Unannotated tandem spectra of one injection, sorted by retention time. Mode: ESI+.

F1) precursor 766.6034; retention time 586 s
<pre>
158.9609(14.7%)
159.9646(8.0%)
184.0731(100.0%)
200.9520(11.0%)
216.9172(7.6%)
217.9443(7.8%)
226.9521(10.7%)
275.9047(8.3%)
294.9350(7.6%)
354.9051(8.4%)
385.1183(8.9%)
393.2871(13.1%)
429.8421(8.7%)
430.9127(11.8%)
446.8791(7.8%)
557.8769(7.8%)
666.7962(10.6%)
764.5082(14.1%)
</pre>

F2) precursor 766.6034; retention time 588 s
<pre>
160.9675(10.7%)
176.9737(14.3%)
184.0731(100.0%)
200.9483(17.4%)
216.9253(10.9%)
226.9515(33.1%)
294.9420(10.9%)
299.1224(10.9%)
301.1428(12.0%)
349.1873(11.4%)
354.9378(11.8%)
362.9241(29.5%)
388.2165(11.2%)
430.9152(11.2%)
437.2956(13.2%)
500.8479(11.8%)
537.8782(10.5%)
556.8765(12.2%)
</pre>

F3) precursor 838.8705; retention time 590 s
<pre>
158.9663(15.9%)
226.9530(43.2%)
268.9578(21.7%)
294.9431(40.3%)
295.2265(21.7%)
319.1216(15.6%)
327.9092(16.8%)
335.1819(16.5%)
362.9233(100.0%)
381.3087(15.9%)
430.9197(39.1%)
497.4114(19.4%)
498.3976(37.1%)
499.4215(17.7%)
501.3535(16.5%)
502.8831(16.2%)
549.8127(17.7%)
760.8270(15.6%)
</pre>

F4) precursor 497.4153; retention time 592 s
<pre>
90.9780(12.5%)
107.9674(14.6%)
158.9659(100.0%)
159.9764(18.8%)
186.8857(16.4%)
216.9220(15.8%)
217.1184(15.5%)
226.9553(53.8%)
238.2045(15.8%)
247.0951(21.3%)
250.9989(12.8%)
293.1799(12.5%)
294.9409(12.8%)
299.0909(14.0%)
343.2619(18.5%)
427.2446(17.6%)
494.5603(16.4%)
495.3463(17.9%)
</pre>

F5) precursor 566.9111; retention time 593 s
<pre>
158.9637(72.1%)
167.9341(14.3%)
217.9403(13.3%)
226.9491(100.0%)
227.9538(21.3%)
237.1123(15.6%)
240.9120(13.6%)
253.1032(14.6%)
272.9165(14.3%)
277.2173(15.6%)
280.8875(30.2%)
292.9108(15.2%)
294.9400(37.5%)
457.3117(14.3%)
497.3854(42.2%)
498.4049(27.3%)
563.3497(14.0%)
564.6116(19.0%)
</pre>

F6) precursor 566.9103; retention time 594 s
<pre>
90.9762(10.0%)
118.0568(10.2%)
119.8824(9.1%)
137.0594(12.5%)
150.1272(10.4%)
158.9638(40.3%)
216.9192(10.2%)
226.9507(100.0%)
227.9569(10.0%)
237.1124(11.2%)
261.0548(12.2%)
283.2607(9.3%)
294.9370(14.7%)
300.8822(12.7%)
345.1487(11.8%)
370.1966(10.8%)
463.7909(11.6%)
564.3470(10.4%)
</pre>

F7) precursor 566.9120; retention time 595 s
<pre>
107.9654(12.7%)
129.9862(14.3%)
158.9638(60.6%)
200.9537(13.6%)
218.9257(13.6%)
226.8764(11.1%)
226.9514(100.0%)
228.9495(10.8%)
243.9363(14.1%)
249.1453(10.8%)
294.9380(20.7%)
296.9232(12.7%)
299.0842(18.9%)
310.1430(16.1%)
362.9380(11.5%)
373.7700(13.6%)
472.7959(10.6%)
482.7661(10.6%)
</pre>

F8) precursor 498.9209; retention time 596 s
<pre>
90.9742(15.7%)
123.0430(12.6%)
158.9631(100.0%)
159.9714(19.9%)
179.1031(12.4%)
184.8875(18.3%)
188.1475(16.3%)
216.9133(14.1%)
226.9541(66.6%)
227.9629(13.5%)
230.9322(12.9%)
239.1022(11.8%)
252.9798(12.4%)
297.1290(11.5%)
321.8701(11.5%)
456.3207(15.5%)
496.3145(11.8%)
497.3921(43.8%)
</pre>

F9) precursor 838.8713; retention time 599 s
<pre>
158.9610(33.0%)
200.9558(25.1%)
226.9517(100.0%)
227.9534(19.5%)
294.9388(20.4%)
295.0193(18.2%)
297.0396(17.3%)
331.1548(17.6%)
353.1845(17.6%)
362.9262(83.0%)
371.2385(18.6%)
430.9117(52.2%)
498.8968(17.0%)
505.8654(19.8%)
535.0974(17.6%)
577.3653(19.2%)
630.4003(17.3%)
786.8240(17.3%)
</pre>

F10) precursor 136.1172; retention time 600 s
<pre>
93.0550(5.6%)
104.0476(4.9%)
106.0643(34.8%)
107.0698(9.6%)
120.0807(40.6%)
121.0877(100.0%)
122.0909(10.1%)
134.0958(11.8%)
</pre>

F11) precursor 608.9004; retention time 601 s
<pre>
129.9867(23.2%)
135.0033(11.7%)
189.0201(12.7%)
200.9514(100.0%)
202.9597(14.6%)
204.9577(14.4%)
205.1259(16.8%)
205.2028(11.5%)
226.9516(33.4%)
268.9410(18.3%)
276.9320(13.9%)
283.2585(14.4%)
301.8347(12.9%)
320.9688(14.4%)
336.8264(13.2%)
402.8175(14.9%)
446.9083(12.0%)
606.8232(18.1%)
</pre>

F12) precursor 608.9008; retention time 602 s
<pre>
200.9547(100.0%)
201.9573(22.1%)
202.9881(13.0%)
203.1554(17.6%)
226.9533(33.7%)
268.9280(15.3%)
268.9607(14.5%)
281.1757(14.2%)
336.9258(28.6%)
381.2925(14.5%)
393.2964(13.9%)
411.1120(18.7%)
419.2016(13.6%)
422.6559(20.1%)
488.8081(13.0%)
605.3340(17.3%)
606.5735(13.6%)
606.8872(21.0%)
</pre>

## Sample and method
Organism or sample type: Acropora yongei
Acquired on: maXis
Study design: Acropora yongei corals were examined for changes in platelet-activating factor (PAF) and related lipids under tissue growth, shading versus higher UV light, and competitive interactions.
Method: C18 UPLC, positive ESI, maXis Q-TOF
Material: coral tissue extract
Extract: 70% methanol
Project: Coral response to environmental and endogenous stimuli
